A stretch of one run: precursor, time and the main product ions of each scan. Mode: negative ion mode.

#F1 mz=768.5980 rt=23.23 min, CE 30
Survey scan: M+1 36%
58.0656	4
74.0758	4
305.2484	5
319.2645	100
333.2803	72
396.8708	4
452.3151	5
466.3308	16
522.2022	5
740.9071	4

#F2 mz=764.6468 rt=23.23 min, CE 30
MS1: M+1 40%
87.0094	100
119.0360	78
127.0413	15
144.9657	11
145.0514	50
227.7369	14
255.2332	42
293.7888	13
402.4065	15
542.6223	15

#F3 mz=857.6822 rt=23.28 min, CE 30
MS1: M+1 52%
78.9594	47
152.9968	24
168.0440	100
281.2490	6
351.3270	17
352.3302	27
365.3431	5
366.3461	5
797.5942	5
797.6597	89

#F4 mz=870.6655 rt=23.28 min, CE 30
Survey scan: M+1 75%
333.2801	10
361.3116	100
362.3147	7
466.3295	9

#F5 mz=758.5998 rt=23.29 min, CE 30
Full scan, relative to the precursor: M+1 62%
68.9958	35
69.9049	10
112.9867	100
281.2490	43
283.2645	18
295.2646	71
297.2805	9
336.2996	13

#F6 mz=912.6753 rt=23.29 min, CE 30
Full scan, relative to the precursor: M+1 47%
112.9867	13
253.2179	25
255.2332	12
281.2488	100
309.2805	6
363.3273	61
391.3592	9

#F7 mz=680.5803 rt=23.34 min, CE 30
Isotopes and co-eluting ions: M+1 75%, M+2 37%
53.2251	5
53.8706	5
70.6896	5
79.4003	6
97.2614	100
228.5745	7
228.5850	8
406.5659	5
629.6872	6
630.2387	6

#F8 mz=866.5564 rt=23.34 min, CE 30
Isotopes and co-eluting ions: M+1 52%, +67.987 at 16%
76.0445	4
85.0232	4
281.2488	83
309.2804	100
310.2838	6
466.8616	5
493.0734	4
542.1765	4
727.4733	4
730.5760	16

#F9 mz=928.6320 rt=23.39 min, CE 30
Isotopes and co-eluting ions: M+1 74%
91.9227	6
112.9867	100
122.1581	5
228.1184	6
258.8482	6
339.2784	6
411.0331	5
536.1957	6
773.3239	6
858.0164	5

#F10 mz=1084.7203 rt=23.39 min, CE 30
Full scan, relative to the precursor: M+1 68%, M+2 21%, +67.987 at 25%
89.0251	9
101.0255	11
112.9867	100
113.0255	7
179.0569	5
243.0490	6
646.6169	7

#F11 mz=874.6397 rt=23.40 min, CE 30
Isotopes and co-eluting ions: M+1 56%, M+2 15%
140.0128	7
196.0388	4
285.2593	7
303.2328	5
329.2489	100
330.2529	4
365.3430	75

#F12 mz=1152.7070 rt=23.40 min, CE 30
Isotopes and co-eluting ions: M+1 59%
89.0251	8
101.0255	4
112.9867	100
113.0254	8

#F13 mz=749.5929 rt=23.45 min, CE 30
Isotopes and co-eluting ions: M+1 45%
74.0750	9
198.8907	8
286.3124	8
432.9896	9
451.8214	10
466.2538	9
479.5450	8
490.7307	8
570.3275	8
749.5948	100

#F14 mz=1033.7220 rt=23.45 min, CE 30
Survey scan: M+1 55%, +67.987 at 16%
286.8205	75
309.0527	69
352.1444	88
458.4661	93
605.1523	75
943.0917	100

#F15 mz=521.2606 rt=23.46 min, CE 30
68.9259	100
68.9280	50
70.9807	14
87.0095	18
111.0191	15
235.8226	14
367.7087	15
399.7595	15
424.8991	14
466.3078	15

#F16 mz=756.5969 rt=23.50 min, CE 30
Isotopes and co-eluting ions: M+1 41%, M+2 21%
307.2646	19
309.2807	7
335.2959	100
420.2893	4
438.2987	9

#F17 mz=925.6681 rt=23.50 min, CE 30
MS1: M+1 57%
112.9867	100
797.6590	8

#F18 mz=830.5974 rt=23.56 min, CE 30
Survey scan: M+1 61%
78.9594	56
97.1183	11
144.9751	10
152.9967	100
253.2176	19
267.2328	39
281.2485	91
325.3111	82
339.3271	52
623.6357	11

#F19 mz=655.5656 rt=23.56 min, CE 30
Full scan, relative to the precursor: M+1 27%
55.9540	20
61.9882	100
86.0512	22
214.0639	21
216.1549	19
251.2414	18
299.2303	21
447.0632	27
458.5497	22
594.3503	25

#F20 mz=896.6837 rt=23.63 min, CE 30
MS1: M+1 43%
227.9003	4
359.2961	100
476.3513	4
494.3642	11

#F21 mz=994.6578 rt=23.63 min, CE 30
110.9006	5
112.9867	100
220.9690	4
241.2500	5
364.0477	5
576.7882	4
651.2315	5
798.6611	9
937.3209	5

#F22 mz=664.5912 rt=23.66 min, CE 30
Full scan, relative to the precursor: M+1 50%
122.0003	15
235.2066	23
261.2227	29
308.7970	17
321.3170	15
338.3434	18
364.3593	100
380.3527	15
588.5731	28
618.5846	76

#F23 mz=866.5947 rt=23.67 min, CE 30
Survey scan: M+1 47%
140.0126	10
253.2176	18
281.2487	100
337.3114	40

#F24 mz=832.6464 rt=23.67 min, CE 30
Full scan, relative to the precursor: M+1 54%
168.0439	7
255.2329	15
281.2487	8
295.2644	7
309.2805	14
323.2961	100
572.9678	5
717.2812	4
772.6410	7

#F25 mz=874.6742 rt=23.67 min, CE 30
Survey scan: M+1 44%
61.9883	100
303.2334	12
391.3589	7

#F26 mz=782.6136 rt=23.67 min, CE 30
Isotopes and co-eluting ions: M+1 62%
333.2801	28
361.3116	100

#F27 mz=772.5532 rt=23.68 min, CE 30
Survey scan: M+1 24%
95.9827	4
227.2026	6
255.2333	100
337.3117	15
518.0899	4
634.4741	5

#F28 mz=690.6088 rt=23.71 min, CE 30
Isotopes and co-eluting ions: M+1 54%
84.9219	52
146.1817	57
246.9517	52
308.0882	56
336.2191	53
390.3742	100
496.7679	59
583.2135	54
641.5404	56
654.4745	62

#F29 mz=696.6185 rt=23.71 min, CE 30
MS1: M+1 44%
71.0141	61
193.0770	38
366.3749	91
386.7085	40
399.4104	56
408.3852	100
449.3521	48
479.8578	51
650.6114	53
665.4435	50

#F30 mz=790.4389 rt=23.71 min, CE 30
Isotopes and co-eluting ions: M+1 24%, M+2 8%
59.9887	19
113.9281	18
150.0888	19
182.0499	19
255.2331	36
281.2487	100
485.9021	23
552.4399	18
647.7288	23
774.7327	21

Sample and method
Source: Homo sapiens
Acquired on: Thermo Q Exactive Orbitrap
This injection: strain: MiaPaCa-2; extract: methanol/MTBE/water lipid extraction (upper MTBE phase); material: pancreatic cancer cells; chromatography: Reversed phase; Cadenza CD-C18 HPLC column (3.0 μm) 2.0 mm i.d. x 150 mm length (Imtakt, CD025)
Dataset: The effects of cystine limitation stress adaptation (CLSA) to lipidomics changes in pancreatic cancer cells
